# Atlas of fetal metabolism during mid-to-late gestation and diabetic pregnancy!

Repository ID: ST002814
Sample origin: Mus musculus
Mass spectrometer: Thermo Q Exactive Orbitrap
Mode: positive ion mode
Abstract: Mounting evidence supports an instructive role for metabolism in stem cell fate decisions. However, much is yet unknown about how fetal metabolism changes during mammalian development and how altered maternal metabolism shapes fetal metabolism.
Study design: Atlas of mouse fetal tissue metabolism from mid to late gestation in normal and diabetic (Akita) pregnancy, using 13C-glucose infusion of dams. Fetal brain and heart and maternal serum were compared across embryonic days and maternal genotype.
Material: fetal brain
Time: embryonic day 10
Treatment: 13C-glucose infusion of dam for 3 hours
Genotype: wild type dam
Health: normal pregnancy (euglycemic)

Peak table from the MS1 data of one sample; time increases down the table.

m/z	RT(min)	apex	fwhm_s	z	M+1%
268.8628	19.98	5.6e3	14	-	-
156.9450	20.04	3.0e4	39	-	-
222.9164	20.04	2.1e4	29	-	-
234.9219	20.04	1.2e4	29	-	-
211.9567	20.04	9.9e3	43	-	-
200.9349	20.04	9.7e3	32	-	-
406.8006	20.04	9.3e3	22	-	-
350.8467	20.04	9.0e3	25	-	-
244.9243	20.04	8.3e3	32	-	-
204.9151	20.04	8.2e3	36	-	-
312.0245	20.04	7.8e3	29	-	-
235.9561	20.04	7.4e3	64	-	-
212.9404	20.04	6.2e3	25	-	-
390.8261	20.04	5.8e3	18	-	-
152.9233	20.04	5.7e3	21	-	-
186.9177	20.04	5.6e3	25	-	-
299.2569	20.04	5.4e3	25	-	-
184.9195	20.09	7.6e4	39	-	-
209.0683	20.09	6.4e4	71	1	9
202.9174	20.09	4.7e4	39	-	-
137.9798	20.09	2.6e4	101	-	-
136.9459	20.09	2.5e4	36	-	-
142.0261	20.09	2.4e4	57	-	-
178.9025	20.09	2.2e4	46	-	-
250.8907	20.09	2.0e4	32	-	-
158.9216	20.09	1.8e4	43	-	-
308.8808	20.09	1.3e4	28	-	-
219.9288	20.09	1.2e4	46	-	-
312.8908	20.09	1.2e4	32	-	-
500.8677	20.09	9.1e3	32	-	-
228.9094	20.09	8.4e3	18	-	-
290.9090	20.09	8.3e3	25	-	-
266.9062	20.09	8.0e3	39	-	-
196.9375	20.09	7.3e3	43	-	-
394.8444	20.09	7.3e3	21	-	-
356.0141	20.09	7.2e3	14	-	-
461.1369	20.09	6.8e3	28	-	-
218.0416	20.09	5.7e3	18	-	-
138.9437	20.09	5.6e3	22	-	-
214.9348	20.09	5.1e3	18	-	-
116.1070	20.09	5.0e3	191	-	-
218.8950	20.16	2.6e4	61	-	-
242.9095	20.16	2.1e4	39	-	-
180.9035	20.16	1.8e4	43	-	-
356.8883	20.16	7.8e3	50	-	-
312.8988	20.16	7.2e3	53	-	-
278.9116	20.16	6.8e3	32	-	-
280.9071	20.16	6.0e3	22	-	-
322.9015	20.16	5.5e3	14	-	-
155.0697	20.16	5.5e3	29	-	-
212.0524	20.21	1.7e4	50	-	-
284.8662	20.21	1.5e4	39	-	-
212.0651	20.21	1.0e4	43	-	-
378.8711	20.21	9.1e3	71	-	-
289.9330	20.21	7.7e3	57	-	-
334.8728	20.21	6.2e3	29	-	-
212.0133	20.27	4.2e4	29	-	-
172.1691	20.27	5.1e3	92	-	-
225.1223	20.27	5.1e3	32	-	-
212.0610	20.34	4.2e4	86	-	-
212.1734	20.34	2.1e4	25	-	-
234.9170	20.34	1.4e4	75	-	-
250.9325	20.34	8.5e3	155	-	-
175.1185	20.34	7.5e3	155	-	-
274.9351	20.34	7.0e3	106	-	-
180.9635	20.39	1.1e4	155	-	-
205.1178	20.39	5.3e3	110	-	-
232.1899	20.39	5.2e3	64	-	-
143.0392	20.45	1.1e5	255	1	5
186.9435	20.45	5.6e4	165	-	-
212.1772	20.45	4.2e4	25	-	-
422.8621	20.45	6.1e3	145	-	-
536.1627	20.45	4.5e3	18	-	-
128.9533	20.51	1.0e5	185	-	-
168.9456	20.51	5.3e4	178	-	-
140.9711	20.51	4.2e4	162	-	-
212.1257	20.51	4.0e4	43	-	-
212.0096	20.51	3.1e4	15	-	-
218.9479	20.51	2.5e4	162	-	-
164.9296	20.51	2.2e4	178	-	-
228.9501	20.51	1.5e4	162	-	-
206.9430	20.51	1.5e4	148	-	-
406.8860	20.51	8.6e3	144	-	-
484.8934	20.51	8.4e3	120	-	-
296.9168	20.51	8.1e3	71	-	-
220.1768	20.51	5.1e3	71	-	-
226.1069	20.51	4.7e3	25	-	-
284.9192	20.51	4.5e3	28	-	-
164.1358	20.51	4.3e3	25	-	-
184.9608	20.57	1.1e4	162	-	-
362.8965	20.57	1.1e4	151	-	-
262.9375	20.57	9.3e3	155	-	-
221.0167	20.57	7.5e3	144	-	-
306.9274	20.57	7.0e3	148	-	-
117.1022	20.57	6.8e3	214	-	-
186.9113	20.57	5.9e3	57	-	-
206.1019	20.57	5.7e3	184	-	-
362.0218	20.57	5.0e3	39	-	-
230.1740	20.57	4.7e3	128	-	-
268.8924	20.63	1.4e4	159	-	-
200.9502	20.63	7.4e3	144	-	-
321.9112	20.63	7.3e3	166	-	-
161.0497	20.63	5.2e3	50	-	-
255.2311	20.63	4.2e3	25	-	-
292.9069	20.69	9.7e3	110	-	-
147.1124	20.81	6.1e3	127	-	-
142.9477	20.86	3.5e4	178	-	-
223.9536	20.86	1.1e4	155	-	-
188.9410	20.86	9.2e3	155	-	-
118.0498	20.86	6.3e3	204	-	-
89.0712	20.86	6.2e3	211	-	-
384.9039	20.86	5.9e3	137	-	-
274.9584	20.86	5.9e3	130	-	-
199.9895	20.86	4.3e3	32	-	-
212.1747	20.93	3.4e4	35	-	-
296.9249	20.93	2.2e4	171	-	-
84.0447	20.93	5.5e3	137	-	-
174.0756	20.93	5.2e3	32	-	-
152.0701	20.93	4.7e3	117	-	-
299.9552	20.93	4.3e3	28	-	-
257.1520	20.98	1.2e4	53	-	-
212.0674	20.98	9.1e3	46	-	-
280.2624	20.98	5.0e3	78	-	-
232.1173	20.98	4.8e3	39	-	-
211.1688	20.98	4.5e3	46	-	-
240.9177	20.98	4.2e3	29	-	-
212.0739	21.04	1.6e4	64	-	-
212.1175	21.04	1.6e4	35	-	-
224.9405	21.04	6.4e3	137	-	-
123.0070	21.04	6.0e3	130	-	-
212.1297	21.10	4.5e4	71	-	-
124.0409	21.16	1.0e4	103	-	-
264.9327	21.16	7.4e3	151	-	-
278.9270	21.16	6.9e3	141	-	-
284.9192	21.22	5.2e3	42	-	-
125.0959	21.22	4.8e3	60	-	-
188.1640	21.22	4.1e3	25	-	-
214.9386	21.28	5.5e3	137	-	-
161.0917	21.28	4.8e3	63	-	-
288.2520	21.28	4.6e3	32	-	-
242.9986	21.34	6.4e3	144	-	-
156.9901	21.40	5.8e3	39	-	-
154.0858	21.40	5.3e3	142	-	-
188.0239	21.40	4.9e3	49	-	-
200.2006	21.40	4.7e3	42	-	-
142.0052	21.46	2.9e4	162	-	-
328.9091	21.46	4.6e3	25	-	-
118.0055	21.52	7.2e3	148	-	-
222.9200	21.52	6.7e3	116	-	-
332.0526	21.52	6.0e3	123	-	-
125.0192	21.52	5.9e3	151	-	-
112.0757	21.52	5.2e3	191	-	-
201.9724	21.57	8.3e3	151	-	-
143.0299	21.57	6.6e3	198	-	-
200.1830	21.57	6.3e3	144	-	-
225.1221	21.57	5.8e3	116	-	-
175.1073	21.57	5.6e3	180	-	-
178.9682	21.63	1.8e4	148	-	-
359.9207	21.63	8.7e3	148	-	-
281.9443	21.63	5.2e3	39	-	-
434.3327	21.69	6.3e3	214	-	-
161.0496	21.69	5.5e3	80	-	-
216.1951	21.69	4.1e3	60	-	-
195.9823	21.75	3.7e4	158	-	-
245.0191	21.75	1.1e4	144	-	-
174.0129	21.75	8.3e3	141	-	-
212.1305	21.81	3.8e4	18	-	-
145.0184	21.81	1.6e4	241	-	-
274.9430	21.81	1.2e4	164	-	-
239.9316	21.81	6.2e3	144	-	-
225.0195	21.81	5.1e3	42	-	-
273.9590	21.87	4.1e4	171	-	-
199.9954	21.87	3.0e4	155	-	-
250.9933	21.87	2.4e4	164	-	-
340.9144	21.87	1.6e4	171	-	-
300.9223	21.87	9.6e3	158	-	-
269.0034	21.87	9.2e3	158	-	-
282.9241	21.87	6.9e3	127	-	-
155.9897	21.87	6.4e3	141	-	-
267.9755	21.87	5.6e3	112	-	-
220.9244	21.87	4.9e3	77	-	-
287.2205	21.87	4.9e3	52	-	-
155.0698	21.87	4.2e3	45	-	-
197.0163	21.92	6.9e4	175	-	-
212.1748	21.92	4.2e4	32	-	-
180.0439	21.92	3.1e4	204	-	-
121.0187	21.92	2.2e4	214	-	-
163.0289	21.92	1.8e4	214	-	-
298.9206	21.92	5.9e3	141	-	-
178.0988	21.92	5.7e3	194	-	-
183.0973	21.92	5.0e3	42	-	-
165.0670	21.99	1.7e4	172	-	-
120.0235	21.99	1.3e4	214	-	-
162.0449	21.99	1.1e4	211	-	-
271.0894	21.99	7.3e3	141	-	-
258.9275	21.99	6.7e3	144	-	-
281.9694	21.99	6.3e3	116	-	-
360.9009	21.99	5.4e3	95	-	-
217.0064	21.99	5.3e3	49	-	-
255.2310	21.99	4.8e3	56	-	-
173.0164	22.04	2.5e4	158	-	-
198.9613	22.04	1.5e4	151	-	-
95.0398	22.04	1.2e4	162	-	-
260.9967	22.04	1.1e4	148	-	-
218.9836	22.04	9.1e3	148	-	-
294.0549	22.04	8.1e3	148	-	-
102.0131	22.04	7.0e3	166	-	-
164.0242	22.04	4.9e3	63	-	-
126.0548	22.04	4.6e3	45	-	-
164.1359	22.04	4.3e3	25	-	-
226.1068	22.04	4.1e3	46	-	-
219.9822	22.10	3.6e4	169	-	-
124.0410	22.10	9.9e3	88	-	-
216.0475	22.10	7.2e3	141	-	-
308.0898	22.10	4.7e3	28	-	-
174.0756	22.10	4.7e3	28	-	-
277.9566	22.16	7.3e3	151	-	-
142.0515	22.16	6.2e3	155	-	-
247.9821	22.22	1.8e4	151	-	-
217.9492	22.22	1.1e4	144	-	-
253.9658	22.22	4.9e3	116	-	-
156.9902	22.22	4.8e3	45	-	-
201.9929	22.22	4.1e3	49	-	-
119.0395	22.27	1.2e5	211	-	-
135.0664	22.27	3.5e4	210	-	-
97.9915	22.27	3.4e4	183	-	-
195.9766	22.27	2.3e4	136	-	-
215.9729	22.27	2.0e4	155	-	-
156.0023	22.27	1.3e4	152	-	-
139.0290	22.27	1.1e4	187	-	-
233.9668	22.27	1.1e4	154	-	-
143.0481	22.27	8.8e3	169	-	-
165.0701	22.27	7.3e3	166	-	-
175.9895	22.27	6.8e3	144	-	-
220.1768	22.27	5.1e3	91	-	-
341.9365	22.27	4.4e3	31	-	-
198.0004	22.33	2.7e4	185	-	-
174.0005	22.33	2.3e4	158	-	-
282.9720	22.33	1.7e4	161	-	-
203.0059	22.33	1.4e4	148	-	-
180.0023	22.33	1.0e4	144	-	-
203.9930	22.33	1.0e4	144	-	-
222.9456	22.33	8.7e3	148	-	-
325.9593	22.33	8.2e3	134	-	-
403.9361	22.33	6.3e3	126	-	-
263.9596	22.33	5.4e3	112	-	-
277.9722	22.33	4.7e3	66	-	-
182.0231	22.39	5.6e4	211	-	-
251.9772	22.39	1.6e4	168	-	-
196.9664	22.39	1.2e4	159	-	-
199.9794	22.39	8.8e3	148	-	-
259.9619	22.39	7.8e3	141	-	-
124.0037	22.39	6.5e3	148	-	-
180.0861	22.39	6.2e3	155	-	-
304.9536	22.39	6.1e3	120	-	-
254.0626	22.39	6.0e3	130	-	-
212.1197	22.39	5.9e3	35	-	-
129.1272	22.39	5.3e3	207	-	-
207.0723	22.39	4.8e3	91	-	-
223.0498	22.45	5.5e3	173	-	-
152.0701	22.45	5.5e3	56	-	-
182.0284	22.45	4.2e3	45	-	-
199.0139	22.45	4.1e3	38	-	-
219.9706	22.50	7.6e3	141	-	-
154.0858	22.50	5.7e3	24	-	-
166.0457	22.56	9.2e4	211	1	12
166.0639	22.56	2.1e4	194	-	-
212.1361	22.56	2.1e4	157	-	-
157.0280	22.56	1.3e4	166	-	-
337.9392	22.56	8.0e3	141	-	-
240.9970	22.56	6.6e3	127	-	-
159.0072	22.56	6.6e3	158	-	-
100.0245	22.56	6.0e3	127	-	-
116.0019	22.56	5.9e3	127	-	-
219.9884	22.56	5.7e3	141	-	-
221.0226	22.56	5.0e3	28	-	-
164.0664	22.62	1.4e5	197	-	-
139.0175	22.62	1.4e5	183	1	5
123.0402	22.62	9.9e4	197	1	11
141.0505	22.62	5.4e4	187	-	-
137.9835	22.62	4.5e4	161	-	-
203.9552	22.62	3.0e4	165	-	-
136.9495	22.62	2.0e4	158	-	-
197.0082	22.62	1.7e4	141	-	-
140.9967	22.62	1.6e4	194	-	-
239.9633	22.62	1.5e4	123	-	-
96.9575	22.62	1.4e4	162	-	-
200.9315	22.62	1.1e4	133	-	-
122.0062	22.68	5.7e4	158	-	-
120.9721	22.68	5.2e4	165	-	-
202.9211	22.68	4.8e4	161	-	-
212.1788	22.68	3.5e4	14	-	-
162.9286	22.68	3.4e4	161	-	-
274.0559	22.68	3.2e4	154	-	-
275.0899	22.68	2.7e4	143	-	-
291.0675	22.68	2.4e4	132	-	-
226.9356	22.68	2.4e4	162	-	-
163.0324	22.68	2.1e4	165	-	-
290.0335	22.68	2.0e4	154	-	-
356.0045	22.68	1.5e4	123	-	-
130.0496	22.68	1.1e4	200	-	-
261.9449	22.68	9.3e3	148	-	-
314.0481	22.68	9.2e3	94	-	-
212.0612	22.74	5.1e4	118	-	-
212.0807	22.74	3.1e4	167	-	-
212.0518	22.74	2.3e4	30	-	-
173.1280	22.74	1.4e4	227	-	-
340.0278	22.74	1.0e4	151	-	-
406.2208	22.79	3.7e4	23	-	-
287.2206	22.79	1.7e4	27	-	-
126.0523	22.79	1.6e4	23	-	-
296.0502	22.79	1.5e4	47	-	-
122.0810	22.79	1.4e4	248	-	-
257.2212	22.79	1.4e4	17	-	-
146.1171	22.79	1.2e4	65	-	-
223.0628	22.79	9.8e3	17	-	-
202.0679	22.79	8.4e3	154	-	-
279.1580	22.84	2.7e5	20	1	16
290.2678	22.84	1.3e5	23	1	18
212.1270	22.84	6.1e4	34	-	-
304.2470	22.84	5.9e4	27	1	17
327.0067	22.84	5.3e4	23	-	-
329.0037	22.84	5.2e4	23	-	-
223.0957	22.84	4.4e4	27	-	-
212.1027	22.84	4.4e4	125	-	-
315.2517	22.84	3.5e4	20	-	-
212.1080	22.84	2.8e4	90	-	-
351.9361	22.84	2.8e4	27	-	-
297.9590	22.84	2.4e4	174	-	-
316.2831	22.84	2.1e4	23	-	-
394.3512	22.84	2.0e4	20	-	-
313.1889	22.84	1.9e4	20	-	-
166.0858	22.84	1.7e4	27	-	-
350.3250	22.84	1.7e4	20	-	-
293.2211	22.84	1.6e4	17	-	-
246.1953	22.84	1.5e4	13	-	-
243.1368	22.84	1.4e4	27	-	-
450.0090	22.84	1.1e4	33	-	-
316.1870	22.84	1.1e4	13	-	-
241.2154	22.84	1.0e4	20	-	-
526.4289	22.84	1.0e4	17	-	-
264.2522	22.84	1.0e4	13	-	-
198.1484	22.84	7.9e3	58	-	-
149.0229	22.90	1.8e5	23	-	-
432.2363	22.90	1.1e5	23	1	28
447.9129	22.90	9.4e4	20	-	-
430.8864	22.90	7.8e4	20	-	-
278.2104	22.90	7.7e4	20	1	21
449.9100	22.90	7.5e4	20	-	-
415.2097	22.90	7.0e4	23	1	26
212.0838	22.90	6.6e4	220	-	-
432.8836	22.90	6.5e4	17	-	-
205.0854	22.90	6.0e4	20	-	-
272.2574	22.90	5.2e4	20	-	-
445.9159	22.90	4.9e4	20	-	-
295.2368	22.90	4.2e4	20	-	-
332.2781	22.90	4.0e4	20	-	-
212.1308	22.90	3.8e4	37	-	-
258.2416	22.90	3.4e4	20	-	-
451.9069	22.90	3.3e4	17	-	-
288.2521	22.90	3.3e4	23	-	-
212.1163	22.90	3.3e4	23	-	-
258.2053	22.90	3.3e4	20	-	-
211.1687	22.90	2.9e4	23	-	-
318.2989	22.90	2.9e4	20	-	-
244.2260	22.90	2.9e4	20	-	-
212.0744	22.90	2.8e4	20	-	-
381.2959	22.90	2.8e4	17	-	-
353.2649	22.90	2.6e4	17	-	-
297.1586	22.90	2.4e4	27	-	-
434.8802	22.90	2.4e4	17	-	-
222.1482	22.90	2.3e4	20	-	-
336.3246	22.90	2.2e4	20	-	-
267.2055	22.90	2.1e4	13	-	-
274.9927	22.90	2.1e4	167	-	-
374.9021	22.90	2.1e4	27	-	-
249.1846	22.90	2.0e4	20	-	-
346.9806	22.90	1.9e4	27	-	-
226.1791	22.90	1.8e4	30	-	-
212.1111	22.90	1.8e4	40	-	-
310.1999	22.90	1.7e4	20	-	-
545.9967	22.90	1.6e4	23	-	-
306.2988	22.90	1.6e4	17	-	-
418.8916	22.90	1.6e4	30	-	-
240.1951	22.90	1.6e4	13	-	-
376.3405	22.90	1.5e4	13	-	-
255.2310	22.90	1.5e4	27	-	-
262.2369	22.90	1.5e4	20	-	-
286.2002	22.90	1.4e4	33	-	-
284.1957	22.90	1.3e4	27	-	-
283.2620	22.90	1.3e4	17	-	-
230.2102	22.90	1.3e4	13	-	-
91.0545	22.90	1.3e4	23	-	-
452.3927	22.90	1.2e4	13	-	-
378.8992	22.90	1.2e4	34	-	-
201.1845	22.90	1.2e4	23	-	-
225.1842	22.90	1.2e4	13	-	-
179.1061	22.90	1.0e4	17	-	-
128.0704	22.90	9.8e3	33	-	-
370.9804	22.90	9.0e3	30	-	-
